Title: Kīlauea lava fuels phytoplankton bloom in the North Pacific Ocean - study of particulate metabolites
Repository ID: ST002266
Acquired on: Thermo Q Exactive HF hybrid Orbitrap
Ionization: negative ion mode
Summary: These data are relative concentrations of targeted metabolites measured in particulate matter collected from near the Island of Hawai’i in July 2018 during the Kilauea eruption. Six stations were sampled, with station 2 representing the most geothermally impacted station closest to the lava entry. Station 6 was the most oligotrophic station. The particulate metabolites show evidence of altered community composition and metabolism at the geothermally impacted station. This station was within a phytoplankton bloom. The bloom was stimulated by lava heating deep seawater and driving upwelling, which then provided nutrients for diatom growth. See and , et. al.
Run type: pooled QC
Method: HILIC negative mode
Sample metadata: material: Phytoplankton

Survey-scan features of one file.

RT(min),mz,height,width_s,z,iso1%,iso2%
15.78,60.869,3.4e5,23,-,-,-
15.80,194.891,1.6e5,16,-,-,-
15.80,198.881,1.2e5,19,-,-,-
15.80,233.154,9.0e4,8,-,-,-
15.81,143.915,2.0e5,16,-,-,-
15.81,210.059,2.0e5,23,-,-,-
15.81,321.827,1.5e5,16,-,-,-
15.81,138.019,1.4e5,27,-,-,-
15.81,434.800,1.1e5,35,-,-,-
15.81,98.024,8.7e4,7,-,-,-
15.81,118.932,6.4e4,7,-,-,-
15.81,211.282,5.3e4,7,-,-,-
15.83,114.933,2.6e5,65,-,-,-
15.83,61.027,2.1e5,21,-,-,-
15.83,316.809,1.8e5,18,-,-,-
15.83,462.768,1.5e5,6,-,-,-
15.83,318.807,1.3e5,16,-,-,-
15.83,89.023,1.1e5,12,-,-,-
15.83,306.857,9.0e4,4,-,-,-
15.83,469.756,6.5e4,8,-,-,-
15.83,121.043,6.3e4,9,-,-,-
15.84,333.838,2.6e5,10,2,30,-
15.84,105.935,8.3e4,19,-,-,-
15.84,294.831,8.0e4,15,-,-,-
15.84,453.780,6.1e4,10,-,-,-
15.86,118.926,1.9e5,30,-,-,-
15.86,312.856,1.4e5,15,-,-,-
15.86,321.808,1.3e5,12,-,-,-
15.86,244.852,1.3e5,13,-,-,-
15.86,310.855,1.2e5,10,-,-,-
15.86,132.056,1.1e5,9,-,-,-
15.86,324.826,9.9e4,9,-,-,-
15.86,278.880,7.3e4,8,-,-,-
15.86,184.007,6.6e4,42,-,-,-
15.87,107.035,2.1e5,5,-,-,-
15.87,340.796,2.0e5,14,-,-,-
15.87,319.808,2.0e5,16,-,-,-
15.87,236.852,1.5e5,17,-,-,-
15.87,109.040,1.5e5,10,-,-,-
15.87,243.859,1.4e5,44,-,-,-
